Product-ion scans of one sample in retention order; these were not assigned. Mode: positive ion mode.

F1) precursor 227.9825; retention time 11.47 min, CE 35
ions = [(71.0557, 3), (95.0905, 2), (144.0321, 2), (187.0153, 100), (191.1978, 2), (195.1265, 3), (204.9557, 8), (207.1455, 2), (209.1823, 6), (210.1132, 13), (211.0240, 5), (213.9641, 3)]

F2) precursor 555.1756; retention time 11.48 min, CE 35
ions = [(354.9340, 16), (356.0251, 23), (370.9832, 34), (371.9084, 100), (408.8671, 10), (424.7287, 8), (467.7944, 9), (491.1805, 9), (508.3813, 15), (519.7613, 28), (536.9177, 25), (538.1151, 12), (539.3235, 13), (540.4940, 8)]

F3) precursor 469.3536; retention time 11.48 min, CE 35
ions = [(348.2076, 15), (352.8064, 21), (361.2771, 13), (422.6794, 18), (423.8794, 100), (424.7328, 22), (428.1175, 34), (433.3190, 14), (441.8257, 22), (445.4447, 13), (451.0063, 22), (453.3005, 48), (454.0255, 60), (454.7034, 62)]

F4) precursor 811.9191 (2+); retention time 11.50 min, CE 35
ions = [(666.3265, 14), (680.3120, 48), (681.0756, 17), (723.0147, 15), (736.8005, 100), (737.5377, 42), (788.4291, 16), (789.0967, 9), (794.0298, 8), (802.2023, 9), (1164.5718, 9), (1165.5488, 18), (1166.5920, 7), (1222.5557, 8)]

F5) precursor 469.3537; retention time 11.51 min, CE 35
ions = [(352.9969, 13), (377.0591, 19), (413.0793, 13), (422.6923, 34), (424.0928, 81), (425.1362, 12), (426.2794, 15), (428.0877, 23), (440.7341, 25), (441.8374, 23), (450.9655, 10), (452.9215, 100), (453.9445, 29), (454.9302, 30)]

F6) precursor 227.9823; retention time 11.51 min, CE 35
ions = [(109.1319, 2), (128.0028, 4), (130.1403, 4), (135.1117, 3), (165.1023, 3), (171.1442, 3), (183.9082, 3), (186.9943, 100), (193.1476, 4), (199.9751, 3), (205.0712, 11), (210.2691, 5), (211.1152, 7), (212.1065, 6)]

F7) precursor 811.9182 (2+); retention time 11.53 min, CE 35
ions = [(666.4220, 12), (680.2200, 34), (681.0040, 16), (722.9677, 13), (728.1588, 6), (736.9891, 100), (737.9414, 11), (788.5795, 15), (793.7061, 6), (802.3115, 8), (1066.5304, 5), (1164.5590, 7), (1165.5325, 14), (1166.6165, 6)]

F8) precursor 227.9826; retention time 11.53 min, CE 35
ions = [(81.1124, 3), (88.0675, 5), (109.1142, 4), (116.0127, 5), (130.0831, 6), (155.9244, 3), (165.1423, 6), (166.1386, 4), (172.1207, 3), (187.0604, 100), (205.0073, 5), (210.1645, 13), (212.1827, 3), (214.0164, 3)]

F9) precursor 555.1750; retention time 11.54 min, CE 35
ions = [(355.2159, 12), (356.1369, 8), (370.8672, 32), (371.9281, 100), (408.8576, 9), (508.7641, 6), (509.9125, 9), (526.5169, 5), (535.4677, 8), (536.4795, 27), (537.2864, 20), (538.0205, 6), (542.6602, 7), (548.4774, 13)]

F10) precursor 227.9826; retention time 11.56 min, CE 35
ions = [(144.0723, 4), (165.1934, 3), (172.1766, 5), (175.1492, 3), (184.2092, 3), (186.9940, 100), (191.2023, 3), (191.9684, 4), (199.9796, 5), (204.8300, 7), (207.9611, 3), (210.1379, 5), (211.1258, 3), (212.0745, 4)]

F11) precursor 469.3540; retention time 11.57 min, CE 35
ions = [(354.1113, 13), (377.0085, 22), (416.0224, 23), (422.9457, 65), (424.0946, 82), (425.4990, 18), (427.9521, 25), (439.0059, 13), (441.7168, 22), (448.3708, 13), (450.9334, 35), (452.9236, 78), (453.9778, 100), (454.9599, 46)]

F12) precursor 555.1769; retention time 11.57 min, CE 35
ions = [(355.0627, 16), (356.1060, 16), (370.9139, 55), (371.9434, 100), (408.9952, 15), (467.3356, 10), (486.4526, 10), (508.5645, 21), (519.8259, 9), (532.8375, 12), (536.3832, 13), (537.6091, 16), (538.3526, 9), (539.8422, 9)]

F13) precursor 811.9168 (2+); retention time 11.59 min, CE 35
ions = [(666.5640, 13), (680.3030, 48), (681.0986, 14), (722.8019, 12), (736.5021, 24), (737.1271, 100), (788.3246, 16), (789.0736, 9), (793.7158, 11), (802.1755, 9), (1066.5100, 8), (1164.5835, 7), (1165.5292, 16), (1222.6185, 7)]

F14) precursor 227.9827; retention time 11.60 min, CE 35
ions = [(165.1855, 6), (166.1364, 5), (171.2130, 6), (182.0018, 6), (183.1409, 3), (184.1379, 4), (186.9646, 100), (191.0506, 6), (200.2018, 6), (205.0194, 9), (208.9783, 5), (210.0253, 18), (211.2384, 7), (212.0687, 3)]

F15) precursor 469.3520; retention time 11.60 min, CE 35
ions = [(337.2056, 16), (353.0958, 16), (377.2320, 22), (381.0513, 21), (395.4333, 19), (410.8815, 16), (412.7461, 24), (422.9832, 21), (423.9694, 99), (442.1237, 25), (451.3712, 20), (453.0234, 78), (454.0133, 100), (454.8960, 21)]

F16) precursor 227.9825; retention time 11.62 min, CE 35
ions = [(102.1075, 5), (116.1330, 2), (128.0585, 7), (181.8828, 4), (184.0072, 3), (186.9447, 100), (191.0907, 3), (193.1815, 2), (200.1123, 4), (205.0726, 3), (209.2510, 7), (210.2329, 6), (211.0698, 3), (212.0602, 5)]

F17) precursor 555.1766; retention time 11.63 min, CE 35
ions = [(356.2429, 26), (370.8942, 59), (371.9958, 100), (409.0325, 10), (419.8651, 10), (508.9298, 13), (509.8538, 10), (519.9907, 28), (529.9905, 10), (537.2331, 28), (538.4188, 14), (540.1004, 23), (542.6772, 15), (548.3789, 17)]

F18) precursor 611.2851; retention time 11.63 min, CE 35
ions = [(195.1129, 15), (236.1896, 6), (366.2057, 15), (369.2468, 9), (397.2198, 46), (398.2645, 95), (399.3538, 14), (436.1995, 6), (437.1540, 14), (448.1735, 39), (449.2044, 100), (450.1891, 17), (578.2099, 30), (579.3082, 9)]

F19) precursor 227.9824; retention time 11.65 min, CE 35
ions = [(88.0609, 7), (102.1395, 6), (133.1570, 3), (139.1643, 3), (157.2005, 3), (166.1957, 4), (172.0876, 3), (181.8892, 5), (184.1391, 8), (187.0456, 100), (199.9721, 7), (205.1458, 3), (209.0450, 7), (210.0357, 8)]

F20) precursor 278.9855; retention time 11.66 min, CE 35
ions = [(149.0356, 15), (193.0999, 27), (204.8235, 42), (206.9985, 10), (220.9962, 14), (233.0833, 17), (235.0504, 39), (237.8033, 100), (250.9218, 6), (253.0151, 10), (255.8251, 6), (261.0541, 26), (262.9691, 39), (263.9081, 5)]

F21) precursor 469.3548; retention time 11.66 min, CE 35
ions = [(377.1662, 47), (394.7917, 24), (415.3672, 24), (422.9082, 40), (423.9135, 100), (427.4206, 34), (428.1674, 32), (441.0604, 30), (441.9456, 37), (450.7077, 42), (451.9843, 19), (453.1028, 41), (453.8630, 52), (454.8035, 81)]

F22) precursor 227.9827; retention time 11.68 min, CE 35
ions = [(95.0657, 2), (116.1478, 8), (165.2153, 5), (186.9593, 100), (191.1223, 3), (193.0459, 3), (199.8456, 6), (204.9608, 5), (209.1960, 6), (210.2379, 11), (211.1483, 3), (212.1203, 3)]

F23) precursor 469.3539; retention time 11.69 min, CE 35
ions = [(352.9800, 14), (380.1572, 17), (381.0245, 12), (396.0644, 13), (422.7932, 28), (424.2995, 67), (425.8871, 18), (428.0733, 42), (429.0391, 14), (441.9588, 19), (451.0092, 22), (452.9301, 100), (453.7821, 23), (454.9684, 13)]

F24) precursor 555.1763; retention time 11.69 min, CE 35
ions = [(356.1404, 23), (370.8726, 29), (371.9644, 100), (508.7493, 20), (509.8588, 8), (511.3721, 8), (519.7676, 15), (526.8459, 10), (534.4642, 12), (536.3763, 12), (537.0626, 13), (538.1831, 13), (539.6727, 18), (540.4734, 10)]

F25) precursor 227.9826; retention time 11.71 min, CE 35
ions = [(102.1388, 4), (116.1168, 6), (166.1642, 4), (171.9806, 2), (182.0477, 2), (184.0959, 4), (186.9422, 100), (193.2041, 4), (199.9468, 3), (204.9840, 8), (208.1227, 2), (209.1945, 10), (210.0885, 10), (210.9742, 3)]

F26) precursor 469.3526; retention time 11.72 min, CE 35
ions = [(353.2789, 10), (355.3430, 12), (375.9288, 10), (377.3477, 17), (398.4916, 12), (422.9428, 33), (423.9010, 90), (427.4857, 11), (428.1349, 32), (441.7487, 18), (451.1410, 21), (453.0198, 100), (453.9704, 25), (454.8334, 46)]

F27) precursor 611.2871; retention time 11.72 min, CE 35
ions = [(195.1448, 13), (236.2166, 6), (366.2803, 13), (369.2748, 9), (397.3232, 47), (398.3228, 94), (399.2622, 14), (436.2247, 7), (437.2097, 13), (448.2657, 39), (449.2706, 100), (450.2789, 20), (578.2758, 34), (579.3019, 7)]

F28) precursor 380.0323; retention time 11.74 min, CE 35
ions = [(311.9127, 100)]

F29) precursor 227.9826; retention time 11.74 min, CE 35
ions = [(87.9940, 4), (109.1353, 3), (135.0997, 6), (172.0839, 3), (182.0693, 3), (187.0290, 100), (195.2396, 2), (199.9472, 6), (204.9826, 9), (209.1410, 6), (210.1039, 12), (211.1178, 3), (212.2209, 2), (220.1573, 2)]

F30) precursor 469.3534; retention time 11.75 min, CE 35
ions = [(348.4224, 15), (353.0792, 14), (377.3236, 26), (422.8202, 45), (424.0095, 100), (424.9279, 13), (428.2187, 24), (429.1425, 15), (440.9224, 26), (441.8738, 31), (451.0798, 36), (452.7869, 74), (453.7260, 55), (454.8884, 34)]

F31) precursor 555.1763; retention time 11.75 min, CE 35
ions = [(356.1072, 24), (371.0959, 48), (372.0132, 100), (481.2859, 22), (504.7787, 19), (508.5516, 32), (509.6798, 15), (510.9434, 12), (519.8351, 41), (524.3258, 13), (536.9476, 56), (538.5209, 19), (539.6214, 25), (548.4726, 20)]

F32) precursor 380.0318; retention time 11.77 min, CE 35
ions = [(311.9570, 100)]

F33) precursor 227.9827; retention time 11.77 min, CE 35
ions = [(158.1072, 2), (164.1913, 2), (184.2145, 4), (185.2015, 2), (186.9456, 100), (196.1081, 2), (199.1707, 3), (204.9024, 8), (209.0810, 7), (210.0647, 12), (212.1637, 5), (215.8915, 3)]

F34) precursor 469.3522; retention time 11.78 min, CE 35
ions = [(381.0184, 17), (397.8808, 15), (422.7477, 28), (424.0433, 100), (425.7614, 22), (427.1338, 17), (427.7382, 26), (428.4141, 14), (441.5168, 39), (445.6789, 17), (453.0861, 54), (453.9241, 34), (454.8188, 44), (462.7937, 19)]

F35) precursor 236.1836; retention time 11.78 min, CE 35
ions = [(86.1213, 38), (151.1827, 11), (166.0732, 100), (221.1686, 3)]

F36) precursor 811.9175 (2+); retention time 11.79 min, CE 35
ions = [(666.2794, 18), (680.2834, 56), (681.0122, 22), (722.8505, 13), (736.7873, 100), (737.5197, 43), (788.6143, 26), (793.7523, 10), (802.2340, 9), (1066.4727, 8), (1164.5410, 8), (1165.5253, 22), (1166.5129, 9), (1222.6431, 8)]

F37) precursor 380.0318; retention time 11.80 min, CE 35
ions = [(311.8801, 100)]

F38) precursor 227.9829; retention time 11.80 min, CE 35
ions = [(102.0857, 6), (116.1435, 3), (130.1093, 2), (133.0030, 2), (182.1180, 2), (184.0765, 6), (186.9920, 100), (191.1040, 5), (195.1090, 6), (200.1215, 3), (209.2662, 6), (210.1234, 11), (212.1109, 3), (218.7464, 3)]

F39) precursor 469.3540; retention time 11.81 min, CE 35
ions = [(353.3832, 23), (377.2592, 36), (408.8418, 20), (423.1972, 88), (424.0567, 100), (424.8863, 27), (428.1881, 35), (441.9493, 39), (445.5323, 24), (447.9182, 18), (451.1048, 48), (453.0816, 54), (454.0219, 48), (454.7923, 54)]

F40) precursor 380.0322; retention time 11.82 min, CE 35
ions = [(311.8689, 100)]

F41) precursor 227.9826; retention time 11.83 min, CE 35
ions = [(102.0698, 4), (144.1208, 3), (155.8906, 2), (166.1355, 2), (169.1217, 3), (172.1171, 2), (182.0329, 6), (184.0450, 6), (186.9545, 100), (193.1919, 3), (200.1183, 5), (204.9707, 5), (210.1727, 17), (212.2289, 3)]

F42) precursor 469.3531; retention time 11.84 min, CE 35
ions = [(325.0500, 12), (371.9858, 16), (377.1921, 20), (380.8912, 14), (422.9972, 100), (423.9718, 62), (427.9853, 54), (440.6903, 17), (441.8765, 33), (448.4075, 18), (451.0096, 20), (452.9564, 68), (453.8073, 56), (454.8559, 57)]

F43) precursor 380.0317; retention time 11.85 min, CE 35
ions = [(311.8867, 100)]

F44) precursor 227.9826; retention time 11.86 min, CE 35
ions = [(116.1421, 2), (121.1612, 2), (165.2048, 3), (182.0796, 9), (186.9210, 100), (190.0422, 2), (191.1882, 3), (192.2065, 3), (199.1370, 4), (200.2442, 3), (209.1873, 11), (210.1355, 10), (211.1582, 4), (212.0397, 2)]

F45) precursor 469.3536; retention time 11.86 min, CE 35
ions = [(323.0297, 14), (378.9668, 13), (423.0026, 29), (424.0247, 100), (424.8712, 16), (427.9419, 37), (428.7213, 19), (441.8636, 21), (450.8839, 46), (452.1818, 16), (452.9181, 58), (454.1203, 43), (454.8669, 66), (460.9716, 20)]

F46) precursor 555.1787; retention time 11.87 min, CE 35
ions = [(302.7762, 14), (356.1329, 20), (371.0334, 80), (371.9471, 100), (408.8437, 10), (508.7808, 12), (519.8494, 31), (533.0723, 12), (536.7053, 16), (537.3964, 31), (538.6851, 10), (539.6245, 21), (540.9700, 12), (542.7034, 18)]

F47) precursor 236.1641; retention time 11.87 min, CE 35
ions = [(86.1549, 40), (87.1783, 19), (151.0937, 10), (166.0789, 100), (221.0926, 3)]

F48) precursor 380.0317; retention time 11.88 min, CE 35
ions = [(310.1593, 2), (311.3804, 13), (312.0140, 100)]

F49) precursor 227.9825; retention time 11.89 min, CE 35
ions = [(102.0775, 10), (165.0589, 5), (166.1086, 3), (181.9753, 3), (183.7845, 6), (186.9908, 100), (191.2382, 4), (193.2029, 3), (200.0831, 7), (205.0885, 8), (207.1045, 3), (209.1344, 7), (210.1229, 15), (211.2495, 6)]

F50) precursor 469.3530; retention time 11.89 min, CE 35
ions = [(353.0706, 18), (370.1805, 14), (377.0218, 22), (401.9193, 15), (422.7511, 74), (424.1888, 100), (427.9051, 25), (433.1933, 16), (441.3191, 24), (450.8370, 43), (452.4749, 21), (453.1357, 20), (453.9439, 28), (454.9015, 47)]

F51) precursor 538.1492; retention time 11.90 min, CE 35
ions = [(326.3184, 25), (393.8070, 15), (446.2314, 21), (469.8223, 53), (471.9432, 17), (491.8145, 58), (494.6961, 21), (502.0483, 19), (505.3983, 55), (510.4457, 33), (517.2200, 20), (519.8541, 100), (520.7684, 20), (529.3844, 23)]

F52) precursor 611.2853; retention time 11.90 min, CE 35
ions = [(195.1335, 13), (236.2111, 7), (365.2270, 8), (366.2222, 14), (369.3361, 8), (397.2418, 47), (398.2621, 98), (399.2385, 20), (437.1646, 16), (448.3374, 59), (449.2720, 100), (450.2425, 29), (578.2265, 33), (579.3321, 12)]

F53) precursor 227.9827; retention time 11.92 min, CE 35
ions = [(88.1225, 6), (128.1349, 3), (136.0860, 4), (166.1109, 5), (182.0394, 5), (184.1325, 6), (187.0079, 100), (191.0740, 6), (200.1740, 6), (204.9516, 6), (209.1943, 4), (210.1144, 9), (211.1266, 7), (212.0409, 3)]

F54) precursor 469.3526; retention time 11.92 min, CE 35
ions = [(275.1874, 10), (377.0109, 35), (412.8845, 8), (422.9502, 34), (423.9834, 100), (425.0190, 9), (427.8056, 25), (432.7665, 20), (440.8435, 14), (441.9560, 28), (451.1393, 19), (453.0070, 48), (453.8653, 16), (454.9058, 28)]

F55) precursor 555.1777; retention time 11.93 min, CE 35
ions = [(355.0826, 16), (370.8994, 55), (371.9605, 100), (408.7641, 25), (483.7164, 12), (508.6864, 10), (509.7686, 8), (519.8039, 22), (537.2776, 32), (538.5223, 12), (539.8594, 20), (540.8309, 11), (543.0841, 12), (548.5780, 9)]

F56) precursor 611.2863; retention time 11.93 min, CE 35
ions = [(195.1923, 14), (366.2386, 11), (368.1948, 7), (369.2659, 8), (397.2317, 40), (398.2346, 100), (399.2025, 20), (436.3448, 6), (437.1638, 15), (448.1699, 42), (449.1951, 91), (450.1974, 15), (578.3033, 29), (579.3297, 10)]

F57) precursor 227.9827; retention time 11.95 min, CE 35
ions = [(108.8960, 6), (132.9730, 3), (171.0009, 3), (177.1337, 3), (186.9271, 100), (200.0000, 5), (204.9174, 3), (207.1067, 2), (210.2339, 6), (211.0051, 4), (212.0319, 3)]

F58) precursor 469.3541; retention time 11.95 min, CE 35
ions = [(368.0192, 20), (376.9842, 28), (422.9570, 95), (424.1468, 100), (425.0650, 21), (427.9174, 72), (440.9828, 18), (441.8914, 33), (445.4569, 37), (451.0035, 69), (451.8137, 35), (453.1260, 96), (454.0052, 87), (455.0041, 55)]

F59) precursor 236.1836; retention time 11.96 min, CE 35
ions = [(86.1106, 32), (87.1176, 19), (151.1315, 9), (166.1167, 100), (221.1610, 4)]

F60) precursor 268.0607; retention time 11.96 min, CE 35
ions = [(166.0960, 6), (202.0638, 7), (204.0524, 10), (211.2068, 7), (212.1291, 7), (221.9535, 7), (223.0196, 8), (223.9818, 5), (226.9871, 64), (235.9198, 7), (240.0432, 50), (250.0681, 25), (251.9395, 96), (253.0375, 100)]

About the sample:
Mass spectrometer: LTQ-FT (Thermo Fisher Scientific)
This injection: blank or medium control
Data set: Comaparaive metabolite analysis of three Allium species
